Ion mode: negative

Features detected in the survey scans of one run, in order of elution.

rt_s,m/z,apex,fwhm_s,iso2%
389,144.921,1.3e1,10,-
389,427.095,5.1e0,8,-
389,561.324,1.3e1,8,-
390,114.932,1.0e1,4,-
390,262.861,8.1e0,4,-
390,134.900,5.1e0,6,-
390,206.972,1.7e1,9,-
390,563.345,1.3e1,5,-
390,352.853,5.1e0,3,-
391,146.938,1.5e1,5,-
391,103.921,1.4e1,10,-
391,478.123,3.9e1,8,-
391,100.934,1.4e1,12,-
392,145.935,1.2e1,12,-
393,162.843,6.0e0,4,-
394,134.990,1.2e1,12,-
394,115.919,2.4e1,16,-
394,183.016,1.4e1,5,-
394,123.904,7.1e0,3,-
395,607.154,1.3e1,5,-
396,118.994,6.1e0,6,-
396,229.031,6.1e0,4,-
397,102.949,2.9e1,11,-
397,146.940,1.3e1,3,-
397,136.894,7.1e0,4,-
397,827.288,5.1e0,5,-
397,162.981,1.3e1,10,-
399,543.310,1.0e1,4,-
399,217.862,7.1e0,6,-
400,183.012,1.3e1,7,-
400,125.875,1.6e1,4,-
401,190.922,9.1e0,4,-
401,123.903,8.1e0,6,-
402,128.927,4.1e0,4,-
402,492.107,1.5e1,3,-
403,115.923,2.7e1,5,-
403,174.882,1.1e1,6,-
403,144.927,8.1e0,8,-
404,162.982,1.4e1,6,-
404,127.871,1.3e1,10,-
405,101.940,8.2e0,8,-
405,114.941,1.0e1,3,-
406,118.931,7.6e0,5,-
406,206.973,2.4e1,10,-
406,134.987,1.2e1,3,-
407,605.324,7.1e0,4,-
407,133.018,2.3e0,3,-
408,103.923,1.3e1,6,-
409,146.935,1.6e1,4,-
409,218.868,9.1e0,6,-
409,123.898,6.4e0,4,-
410,161.865,3.0e0,4,-
411,127.872,1.6e1,5,-
412,173.874,1.3e1,3,-
413,102.948,2.6e1,10,-
413,141.867,1.1e1,2,-
413,490.077,7.1e0,3,-
413,132.876,3.0e0,5,-
415,162.842,6.1e0,8,-
415,150.917,4.1e0,4,-
416,103.918,1.4e1,18,-
416,262.853,9.1e0,3,-
417,183.014,1.4e1,9,-
418,206.973,2.3e1,8,-
418,127.869,1.3e1,3,-
418,118.993,9.1e0,8,-
418,125.932,8.1e0,3,-
419,190.930,6.1e0,4,-
419,100.932,1.9e1,7,-
419,162.977,1.3e1,3,-
419,563.323,6.1e0,4,-
420,114.935,9.1e0,4,-
420,134.893,1.5e1,6,-
421,127.873,1.3e1,6,-
421,125.876,2.0e1,8,-
421,146.937,1.4e1,3,-
421,134.990,9.1e0,4,-
422,677.130,7.1e0,7,-
422,100.938,1.2e1,3,-
423,115.920,2.5e1,20,-
424,162.982,1.5e1,6,-
424,127.870,1.2e1,8,-
424,206.977,1.8e1,5,-
425,155.864,4.1e0,3,-
425,103.921,1.5e1,11,-
425,134.984,1.2e1,4,-
426,101.939,6.1e0,6,-
427,262.853,7.6e0,5,-
427,207.841,7.1e0,3,-
428,134.989,9.1e0,3,-
429,155.875,4.1e0,5,-
429,146.937,1.9e1,4,-
430,141.868,6.1e0,5,-
430,677.149,6.1e0,5,-
431,102.949,2.3e1,16,-
431,117.927,1.8e1,15,-
431,154.941,4.1e0,3,-
431,127.868,1.4e1,6,-
431,145.930,1.2e1,12,-
431,112.988,7.8e0,10,-
432,118.992,8.1e0,4,-
435,125.931,1.0e1,2,-
435,127.872,1.4e1,5,-
435,118.930,1.1e1,6,-
435,492.090,4.1e0,3,-
436,112.984,5.1e0,3,-
436,350.852,3.0e0,4,-
436,173.870,1.3e1,5,-
436,187.847,7.6e0,5,-
436,118.994,6.1e0,5,-
437,162.985,1.3e1,9,-
437,585.320,4.1e0,6,-
437,134.890,8.1e0,5,-
438,134.984,1.1e1,9,-
438,190.873,8.1e0,4,-
438,547.342,6.1e0,3,-
438,146.936,1.4e1,11,-
439,172.861,9.2e0,4,-
439,146.878,4.1e0,4,-
441,125.879,2.3e1,4,-
441,476.103,1.4e1,5,-
441,102.953,2.3e1,5,-
442,127.872,1.7e1,3,-
442,134.990,1.3e1,5,-
442,178.979,1.1e1,7,-
442,118.995,1.0e1,7,-
442,104.929,5.1e0,11,-
443,605.343,9.1e0,3,-
443,142.879,5.1e0,9,-
444,458.148,8.1e0,2,-
444,141.866,5.1e0,5,-
444,100.933,2.0e1,8,-
444,183.013,1.1e1,4,-
445,125.870,1.9e1,11,-
445,125.926,6.8e0,6,-
445,102.948,2.0e1,6,-
445,225.890,6.1e0,3,-
445,751.420,4.1e0,4,-
445,492.094,3.0e0,5,-
447,174.876,1.2e1,4,-
447,136.864,5.1e0,6,-
447,127.945,4.1e0,5,-
447,478.103,2.0e0,5,-
447,206.970,2.3e1,7,-
447,142.879,5.1e0,9,-
447,489.219,2.0e0,3,-
448,135.897,4.1e0,4,-
448,180.902,4.1e0,4,-
449,143.992,4.1e0,4,-
449,100.932,1.9e1,15,-
449,118.992,5.1e0,3,-
449,207.843,4.1e0,3,-
450,134.983,1.0e1,6,-
450,101.939,8.1e0,7,-
450,391.102,3.0e0,6,-
451,125.874,3.0e1,8,-
451,171.889,5.1e0,4,-
451,122.891,4.1e0,3,-
451,206.912,3.0e0,5,-
451,178.859,3.0e0,4,-
452,117.929,2.1e1,5,-
452,173.875,1.1e1,6,-
452,677.119,6.1e0,5,-
453,136.885,5.1e0,6,-
453,170.867,4.1e0,10,-
453,225.892,5.1e0,4,-
454,206.973,2.0e1,7,-
454,134.891,1.6e1,13,-
455,127.868,1.8e1,8,-
455,144.927,1.3e1,4,-
455,162.986,1.2e1,4,-
455,183.012,1.1e1,4,-
455,329.236,6.1e0,4,-
455,163.852,5.1e0,4,-
455,135.904,1.1e1,4,-
455,378.757,3.5e0,5,-
457,339.185,2.0e0,3,-
457,576.075,3.2e0,4,-
458,476.118,3.0e0,5,-
458,127.943,6.1e0,5,-
459,218.866,1.4e1,11,-
459,114.934,1.1e1,6,-
459,123.908,7.1e0,2,-
459,184.855,3.0e0,5,-
460,127.869,1.7e1,11,-
460,157.861,6.9e0,4,-
460,522.245,3.0e0,5,-
460,115.920,3.1e1,32,-
461,145.924,1.4e1,4,-
461,130.890,3.0e0,4,-
461,143.986,3.0e0,6,-
462,163.840,4.1e0,3,-
462,128.929,3.4e0,3,-
462,837.493,2.0e0,6,-
462,209.838,4.1e0,4,-
462,126.879,3.7e0,7,-
462,438.726,2.0e0,4,-
463,134.990,1.0e1,4,-
463,101.928,6.1e0,5,-
463,162.841,1.0e1,7,-
463,118.994,6.1e0,8,-
464,129.933,4.9e0,4,-
464,543.321,4.1e0,4,-
464,102.947,2.3e1,3,-
464,174.877,1.0e1,3,-
464,160.841,7.1e0,6,-
464,136.920,5.1e0,5,-
464,802.525,2.0e0,4,-
465,118.926,8.1e0,3,-
465,118.989,7.1e0,4,-
465,910.346,3.0e0,5,-
466,425.099,7.1e0,3,-
466,687.333,2.0e0,3,-
466,112.984,7.1e0,4,-
467,145.932,1.3e1,3,-
467,187.977,5.1e0,8,-
467,699.621,2.0e0,6,-
467,1784.117,2.0e0,4,-
467,173.867,1.4e1,5,-
467,495.717,2.0e0,4,-
468,134.990,1.2e1,5,-
468,118.931,9.1e0,4,-
468,129.865,4.1e0,6,-
469,162.841,1.0e1,7,-
469,186.875,8.1e0,6,-
469,223.822,2.0e0,4,-
470,189.856,4.1e0,4,-
470,136.895,7.1e0,8,-
470,165.860,6.1e0,4,-
471,178.980,1.7e1,6,-
471,117.927,2.3e1,22,-
471,628.301,3.0e0,6,-
472,134.898,1.8e1,9,-
472,563.119,9.0e0,6,-
472,534.095,4.1e0,4,-
472,157.857,3.0e0,5,-
472,695.598,2.0e0,5,-
473,125.871,2.5e1,9,-
473,127.872,1.4e1,4,-
473,162.832,1.1e1,4,-
473,137.011,3.1e1,4,-
473,202.921,4.1e0,4,-
473,167.879,3.6e0,7,-
474,183.020,1.2e1,4,-
474,135.896,8.1e0,2,-
474,129.866,6.1e0,5,-
474,1711.893,2.0e0,5,-
474,495.721,2.0e0,5,-
475,174.878,8.8e0,7,-
475,163.872,5.1e0,5,-
476,160.853,5.5e0,3,-
476,101.922,4.1e0,3,-
476,153.872,5.1e0,8,-
477,137.007,3.9e1,15,-
477,199.861,9.1e0,5,-
478,100.932,2.2e1,12,-
478,103.922,1.2e1,7,-
478,136.900,9.0e0,5,-
478,135.902,7.1e0,3,-
478,182.861,3.0e0,6,-
478,160.841,6.1e0,3,-
479,517.081,1.1e1,7,-
479,679.018,8.1e0,2,-
479,162.835,5.6e0,5,-
479,126.890,4.1e0,5,-
481,563.109,4.1e1,10,-
481,112.984,1.0e1,3,-
482,165.903,7.1e0,5,-
482,159.877,6.7e0,4,-
482,123.896,6.1e0,4,-
484,137.008,3.9e1,8,-
484,125.874,2.7e1,10,-
484,127.869,2.1e1,20,-
484,114.938,1.5e1,4,-
484,429.811,4.1e0,3,-
484,134.987,1.2e1,4,-
485,117.926,1.6e1,3,-
485,160.853,6.1e0,6,-
487,100.935,1.7e1,13,-
488,101.936,9.0e0,8,-
488,122.898,6.1e0,5,-
488,189.856,9.2e0,4,-
489,102.948,2.4e1,29,-
489,173.869,1.5e1,14,-
490,134.896,1.2e1,9,-
490,160.838,1.0e1,4,-
490,172.867,7.1e0,3,-
490,118.997,5.1e0,4,-
491,198.863,6.1e0,3,-
491,145.934,1.5e1,3,-
491,183.009,9.1e0,4,-
492,217.860,8.1e0,5,-
492,175.877,5.1e0,4,-
492,114.935,1.6e1,5,-
492,511.283,4.1e0,4,-
493,137.009,3.9e1,23,-
493,183.020,1.1e1,3,-
493,143.983,3.0e0,4,-
493,146.942,1.2e1,4,-
493,425.112,5.1e0,4,-
494,125.925,1.8e1,6,-
494,136.893,1.2e1,5,-
494,162.983,1.2e1,5,-
494,557.303,3.0e0,6,-
494,262.856,9.1e0,5,-
494,138.013,2.0e0,4,-
495,174.874,1.1e1,8,-
495,201.841,2.0e0,5,-
497,102.944,2.5e1,4,-
497,145.927,1.4e1,9,-
497,160.840,1.1e1,5,-
498,200.851,3.0e0,4,-
498,146.882,2.0e0,3,-
499,102.949,2.9e1,21,-
499,134.983,1.2e1,9,-
499,197.809,8.1e0,4,-
499,143.863,6.5e0,5,-
499,165.833,2.0e0,5,-
499,142.880,3.0e0,4,-
499,492.723,2.0e0,3,-
500,234.817,2.0e0,5,-
500,183.012,1.4e1,4,-
500,124.889,3.0e0,4,-
500,224.822,2.0e0,5,-
501,127.874,1.9e1,8,-
501,218.863,8.1e0,3,-
501,153.869,3.0e0,4,-
502,117.929,1.7e1,11,-
502,206.972,1.4e1,4,-
502,146.939,1.4e1,10,-
502,172.859,1.0e1,6,-
502,141.865,4.1e0,6,-
502,129.876,3.0e0,4,-
503,125.872,3.2e1,12,-
503,100.934,2.4e1,17,-
503,157.865,6.1e0,5,-
503,215.866,8.1e0,7,-
503,187.860,4.1e0,4,-
503,268.864,2.0e0,4,-
504,134.988,1.0e1,11,-
504,136.894,9.1e0,3,-
504,103.920,1.9e1,18,-
505,112.984,4.1e0,5,-
505,127.937,5.1e0,5,-
506,134.897,2.1e1,3,-
506,118.996,1.0e1,6,-
506,140.894,2.0e0,3,-
507,123.899,1.0e1,3,-
507,190.928,5.1e0,2,-
508,144.920,1.5e1,12,-
508,122.893,5.1e0,5,-
508,127.869,1.7e1,9,-
508,178.979,7.7e0,4,-
508,156.874,2.0e0,5,-
509,125.932,1.2e1,2,-
509,215.868,7.4e0,6,-
509,114.934,1.0e1,4,-
510,171.882,6.3e0,3,-
510,199.856,6.1e0,4,-
510,631.681,2.0e0,5,-
510,197.805,1.1e1,4,-
510,148.911,2.0e0,5,-
510,950.341,2.0e0,6,-
510,129.934,2.0e0,7,-
511,103.917,1.8e1,7,-
511,206.972,1.3e1,4,-
511,779.556,2.0e0,5,-
511,325.744,2.0e0,6,-
512,172.835,7.1e0,6,-
513,144.921,1.4e1,6,-
513,125.927,1.2e1,7,-
513,135.900,1.2e1,3,-
513,174.830,7.9e0,3,-
513,112.984,5.1e0,2,-
513,127.870,1.8e1,5,-
513,157.870,3.6e0,3,-
513,429.797,3.0e0,4,-
514,164.836,8.1e0,2,-
514,425.094,5.1e0,2,-
514,184.866,3.0e0,4,-
514,217.857,1.0e1,4,-
514,123.909,9.7e0,4,-
514,205.834,5.1e0,5,-
514,150.908,4.1e0,3,-
515,146.934,1.6e1,7,-
515,101.942,6.1e0,4,-
515,200.859,3.7e0,4,-
516,118.931,1.1e1,3,-
516,141.862,4.4e0,6,-
516,648.130,2.0e0,5,-
516,114.938,1.2e1,3,-
517,113.922,5.1e0,5,-
517,163.863,4.1e0,4,-
517,170.834,9.1e0,4,-
517,118.990,7.1e0,8,-
517,122.891,6.1e0,3,-
517,119.917,3.0e0,3,-
517,164.015,2.0e0,5,-
518,190.929,8.1e0,4,-
518,206.975,2.2e1,6,-
